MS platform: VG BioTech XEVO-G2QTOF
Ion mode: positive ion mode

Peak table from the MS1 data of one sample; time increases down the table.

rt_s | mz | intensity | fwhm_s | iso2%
781 | 183.986 | 4.5e2 | 1 | -
782 | 142.956 | 4.3e2 | 1 | -
782 | 159.959 | 4.2e2 | 1 | -
782 | 259.888 | 3.2e2 | 1 | -
782 | 180.989 | 3.9e2 | 2 | -
782 | 200.996 | 5.5e2 | 2 | -
782 | 223.989 | 3.4e2 | 1 | -
782 | 176.972 | 3.0e2 | 2 | -
782 | 158.006 | 2.7e2 | 1 | -
783 | 114.966 | 3.0e2 | 1 | -
783 | 246.866 | 3.0e2 | 0 | -
783 | 512.829 | 2.9e2 | 1 | -
783 | 111.522 | 2.8e2 | 1 | -
783 | 183.988 | 3.4e2 | 2 | -
784 | 183.986 | 2.8e2 | 1 | -
784 | 304.896 | 2.7e2 | 1 | -
785 | 176.967 | 2.8e2 | 0 | -
785 | 145.929 | 3.6e2 | 3 | -
785 | 184.989 | 5.1e2 | 2 | -
785 | 182.966 | 4.1e2 | 1 | -
785 | 114.966 | 2.8e2 | 1 | -
786 | 195.994 | 4.1e2 | 2 | -
786 | 154.966 | 3.9e2 | 3 | -
786 | 112.018 | 5.9e2 | 1 | -
786 | 183.986 | 2.7e2 | 2 | -
786 | 111.522 | 2.6e2 | 0 | -
787 | 149.956 | 3.3e2 | 1 | -
787 | 156.967 | 5.6e2 | 4 | -
787 | 145.929 | 4.2e2 | 1 | -
787 | 193.932 | 3.9e2 | 1 | -
787 | 145.933 | 2.9e2 | 2 | -
788 | 182.962 | 5.1e2 | 2 | -
788 | 180.991 | 2.8e2 | 3 | -
788 | 193.930 | 2.8e2 | 2 | -
788 | 154.969 | 4.5e2 | 1 | -
788 | 143.960 | 4.9e2 | 2 | -
788 | 199.987 | 3.4e2 | 1 | -
788 | 236.945 | 3.1e2 | 1 | -
789 | 182.966 | 3.6e2 | 1 | -
789 | 109.022 | 2.8e2 | 1 | -
789 | 184.987 | 4.8e2 | 4 | -
789 | 158.003 | 4.5e2 | 3 | -
789 | 184.983 | 3.1e2 | 2 | -
789 | 183.989 | 3.1e2 | 1 | -
789 | 287.890 | 2.6e2 | 2 | -
790 | 171.998 | 3.6e2 | 1 | -
790 | 199.987 | 4.3e2 | 1 | -
790 | 142.957 | 2.8e2 | 1 | -
790 | 147.974 | 2.6e2 | 1 | -
790 | 143.962 | 3.2e2 | 1 | -
790 | 158.007 | 2.8e2 | 2 | -
790 | 193.930 | 2.7e2 | 2 | -
791 | 154.970 | 3.3e2 | 1 | -
791 | 117.935 | 2.6e2 | 1 | -
791 | 142.961 | 5.0e2 | 1 | -
791 | 258.884 | 3.2e2 | 1 | -
791 | 163.941 | 3.0e2 | 1 | -
792 | 171.993 | 3.1e2 | 2 | -
792 | 126.973 | 3.2e2 | 1 | -
792 | 145.932 | 4.8e2 | 2 | -
792 | 143.959 | 3.9e2 | 1 | -
793 | 183.989 | 2.6e2 | 1 | -
793 | 182.963 | 4.0e2 | 2 | -
793 | 158.004 | 3.8e2 | 2 | -
793 | 258.888 | 4.6e2 | 1 | -
794 | 145.931 | 3.5e2 | 1 | -
794 | 184.988 | 3.5e2 | 1 | -
794 | 126.969 | 2.7e2 | 1 | -
794 | 176.972 | 3.3e2 | 1 | -
795 | 258.886 | 2.7e2 | 1 | -
795 | 154.988 | 4.6e2 | 1 | -
795 | 154.966 | 4.0e2 | 1 | -
795 | 156.967 | 3.0e2 | 4 | -
796 | 143.959 | 5.1e2 | 2 | -
796 | 112.020 | 2.7e2 | 2 | -
797 | 139.962 | 4.1e2 | 4 | -
797 | 128.952 | 4.4e2 | 4 | -
797 | 139.968 | 2.6e2 | 1 | -
798 | 135.945 | 5.3e2 | 1 | -
798 | 182.964 | 4.8e2 | 3 | -
798 | 258.886 | 3.1e2 | 2 | -
798 | 184.988 | 3.8e2 | 1 | -
798 | 142.959 | 5.2e2 | 1 | -
798 | 158.004 | 2.9e2 | 3 | -
799 | 143.960 | 4.8e2 | 1 | -
799 | 158.006 | 3.2e2 | 1 | -
799 | 154.992 | 2.8e2 | 2 | -
799 | 142.963 | 5.5e2 | 2 | -
800 | 182.968 | 2.7e2 | 1 | -
800 | 182.963 | 3.6e2 | 1 | -
801 | 145.932 | 3.3e2 | 1 | -
801 | 258.890 | 2.8e2 | 1 | -
801 | 128.950 | 5.0e2 | 1 | -
801 | 145.931 | 3.1e2 | 1 | -
802 | 143.956 | 2.8e2 | 1 | -
802 | 135.943 | 3.0e2 | 1 | -
802 | 139.963 | 5.1e2 | 3 | -
802 | 184.984 | 3.0e2 | 1 | -
803 | 118.943 | 3.9e2 | 1 | -
803 | 184.989 | 2.7e2 | 2 | -
